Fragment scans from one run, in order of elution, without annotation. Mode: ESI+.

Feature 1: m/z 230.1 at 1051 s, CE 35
moz <- c(229.8, 211.8, 193.8, 181.8, 212.8)
intensity <- c(100, 8, 4, 2, 1)

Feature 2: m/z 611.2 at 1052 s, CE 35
moz <- c(302.8, 464.7, 448.6, 611.0)
intensity <- c(100, 27, 6, 3)

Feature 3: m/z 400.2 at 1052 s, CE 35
moz <- c(399.9, 237.9, 239.0, 382.8)
intensity <- c(100, 30, 3, 1)

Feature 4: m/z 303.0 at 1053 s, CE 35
moz <- c(302.8, 284.8)
intensity <- c(100, 1)

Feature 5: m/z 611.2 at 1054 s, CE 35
moz <- c(302.8, 464.7, 448.6, 611.0)
intensity <- c(100, 28, 6, 2)

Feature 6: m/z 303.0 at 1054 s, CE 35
moz <- c(302.8, 284.9)
intensity <- c(100, 1)

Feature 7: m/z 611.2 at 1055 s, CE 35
moz <- c(302.8, 464.6, 448.6)
intensity <- c(100, 28, 5)

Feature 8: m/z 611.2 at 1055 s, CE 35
moz <- c(303.7, 302.8, 465.7, 464.7, 449.7, 448.7)
intensity <- c(100, 88, 35, 13, 8, 3)

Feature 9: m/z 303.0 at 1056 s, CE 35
moz <- c(302.8, 284.8)
intensity <- c(100, 1)

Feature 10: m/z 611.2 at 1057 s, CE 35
moz <- c(302.8, 464.7, 448.5, 464.1)
intensity <- c(100, 25, 7, 3)

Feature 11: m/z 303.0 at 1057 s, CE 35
moz <- c(302.8, 284.8)
intensity <- c(100, 1)

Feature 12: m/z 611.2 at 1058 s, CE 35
moz <- c(302.8, 464.7, 448.7)
intensity <- c(100, 27, 6)

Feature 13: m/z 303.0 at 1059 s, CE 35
moz <- c(302.8)
intensity <- c(100)

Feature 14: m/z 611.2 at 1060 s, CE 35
moz <- c(302.8, 464.6, 448.5)
intensity <- c(100, 26, 5)

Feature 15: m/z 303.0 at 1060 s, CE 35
moz <- c(302.8, 284.8)
intensity <- c(100, 1)

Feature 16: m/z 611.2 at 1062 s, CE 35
moz <- c(302.8, 464.7, 448.6, 611.0)
intensity <- c(100, 28, 6, 2)

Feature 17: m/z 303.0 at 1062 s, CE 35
moz <- c(302.8, 284.8, 256.8)
intensity <- c(100, 1, 1)

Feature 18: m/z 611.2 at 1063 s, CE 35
moz <- c(302.8, 464.7, 448.6, 611.0)
intensity <- c(100, 28, 6, 3)

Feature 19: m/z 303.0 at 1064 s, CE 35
moz <- c(302.8, 284.9, 285.9)
intensity <- c(100, 2, 1)

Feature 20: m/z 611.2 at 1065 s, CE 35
moz <- c(302.8, 464.7, 448.7, 610.9)
intensity <- c(100, 26, 5, 5)

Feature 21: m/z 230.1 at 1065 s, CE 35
moz <- c(229.7, 211.7, 193.8, 181.8)
intensity <- c(100, 9, 4, 2)

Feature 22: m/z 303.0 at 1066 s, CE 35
moz <- c(302.8, 284.8, 256.8, 285.8, 261.7)
intensity <- c(100, 4, 1, 1, 1)

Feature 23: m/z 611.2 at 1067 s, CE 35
moz <- c(302.8, 464.7, 611.0, 448.7)
intensity <- c(100, 21, 5, 3)

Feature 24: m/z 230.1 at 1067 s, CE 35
moz <- c(229.8, 211.7, 193.8, 181.9)
intensity <- c(100, 10, 4, 2)

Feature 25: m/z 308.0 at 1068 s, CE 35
moz <- c(307.7, 265.7, 289.7, 279.8, 290.8)
intensity <- c(100, 3, 1, 1, 1)

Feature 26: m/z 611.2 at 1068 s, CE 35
moz <- c(302.8, 464.7, 611.0, 448.7)
intensity <- c(100, 29, 11, 6)

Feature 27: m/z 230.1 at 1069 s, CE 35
moz <- c(229.7, 211.7, 193.9, 181.8)
intensity <- c(100, 9, 4, 3)

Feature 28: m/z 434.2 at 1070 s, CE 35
moz <- c(271.9, 433.9, 416.7)
intensity <- c(100, 3, 3)

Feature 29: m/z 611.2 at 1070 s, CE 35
moz <- c(302.8, 464.7, 611.0, 448.7)
intensity <- c(100, 27, 20, 5)

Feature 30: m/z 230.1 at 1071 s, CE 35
moz <- c(229.7, 211.8, 193.9, 181.7, 212.9)
intensity <- c(100, 9, 4, 3, 1)

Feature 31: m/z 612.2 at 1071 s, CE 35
moz <- c(303.7, 302.8, 465.7, 612.0, 464.9, 449.6, 448.1)
intensity <- c(100, 84, 33, 27, 17, 7, 7)

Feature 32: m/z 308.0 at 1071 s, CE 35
moz <- c(307.7, 265.7, 279.8, 289.8)
intensity <- c(100, 3, 1, 1)

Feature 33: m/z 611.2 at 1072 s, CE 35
moz <- c(302.8, 611.0, 464.8, 448.6)
intensity <- c(100, 42, 28, 7)

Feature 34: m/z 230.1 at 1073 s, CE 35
moz <- c(229.8, 211.7, 193.8, 181.8)
intensity <- c(100, 8, 4, 2)

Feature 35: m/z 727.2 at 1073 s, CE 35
moz <- c(286.7, 594.5, 448.7, 580.6, 432.6, 418.9, 278.7, 708.7, 448.0)
intensity <- c(100, 72, 18, 11, 9, 6, 4, 3, 2)

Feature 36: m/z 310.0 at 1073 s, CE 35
moz <- c(309.7, 267.6, 291.8, 281.8)
intensity <- c(100, 3, 1, 1)

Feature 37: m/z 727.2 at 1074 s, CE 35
moz <- c(286.8, 594.6, 448.7, 580.7, 432.6, 418.8, 564.7, 278.7)
intensity <- c(100, 72, 21, 11, 9, 4, 4, 3)

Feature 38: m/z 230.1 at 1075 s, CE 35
moz <- c(229.8, 211.7, 193.9, 181.8)
intensity <- c(100, 7, 4, 2)

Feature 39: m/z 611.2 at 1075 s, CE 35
moz <- c(302.9, 611.0, 464.7, 448.8, 398.0)
intensity <- c(100, 75, 27, 6, 2)

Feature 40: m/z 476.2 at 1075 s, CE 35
moz <- c(313.8)
intensity <- c(100)

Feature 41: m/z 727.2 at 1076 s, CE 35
moz <- c(286.7, 594.6, 448.6, 580.7, 432.6, 278.7, 564.6, 418.9)
intensity <- c(100, 64, 17, 12, 9, 4, 4, 3)

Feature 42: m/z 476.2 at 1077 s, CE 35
moz <- c(313.9)
intensity <- c(100)

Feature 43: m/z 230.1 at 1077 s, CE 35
moz <- c(229.8, 211.9, 193.7, 181.8)
intensity <- c(100, 9, 3, 2)

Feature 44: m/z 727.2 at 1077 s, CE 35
moz <- c(595.6, 286.8, 287.8, 594.8, 449.8, 448.7, 581.7, 433.7, 432.8, 580.8, 278.7, 419.8, 565.9, 709.7, 564.7, 418.8, 577.5, 328.9)
intensity <- c(100, 98, 84, 32, 21, 17, 15, 10, 7, 6, 5, 5, 4, 4, 4, 3, 2, 2)

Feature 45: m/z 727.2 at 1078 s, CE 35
moz <- c(286.7, 594.6, 448.6, 580.8, 432.6, 278.7, 418.9, 564.6)
intensity <- c(100, 70, 22, 12, 9, 4, 4, 4)

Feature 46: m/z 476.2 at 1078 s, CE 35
moz <- c(313.8)
intensity <- c(100)

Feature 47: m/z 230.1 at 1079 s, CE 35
moz <- c(229.8, 211.7, 193.8, 181.8, 212.8)
intensity <- c(100, 8, 4, 2, 1)

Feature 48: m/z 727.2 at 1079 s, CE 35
moz <- c(286.8, 595.8, 287.8, 594.7, 449.8, 581.7, 448.6, 433.7, 432.8, 565.9, 580.7, 278.6, 418.8, 420.0, 279.7, 709.8)
intensity <- c(100, 94, 73, 40, 17, 16, 11, 7, 6, 5, 5, 5, 4, 4, 3, 3)

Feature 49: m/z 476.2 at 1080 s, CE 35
moz <- c(313.9)
intensity <- c(100)

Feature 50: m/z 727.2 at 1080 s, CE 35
moz <- c(286.8, 594.6, 448.7, 580.6, 432.7, 564.8, 418.8, 278.7)
intensity <- c(100, 72, 16, 16, 9, 5, 4, 3)

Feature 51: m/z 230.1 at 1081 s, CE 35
moz <- c(229.7, 211.7, 193.9, 181.8)
intensity <- c(100, 9, 3, 2)

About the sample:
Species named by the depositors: Solanum lycopersicum
Instrument: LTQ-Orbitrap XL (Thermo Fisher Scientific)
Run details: tissue: fruit; dev stage: stage 1 fruit; ecotype: Micro-Tom
Project: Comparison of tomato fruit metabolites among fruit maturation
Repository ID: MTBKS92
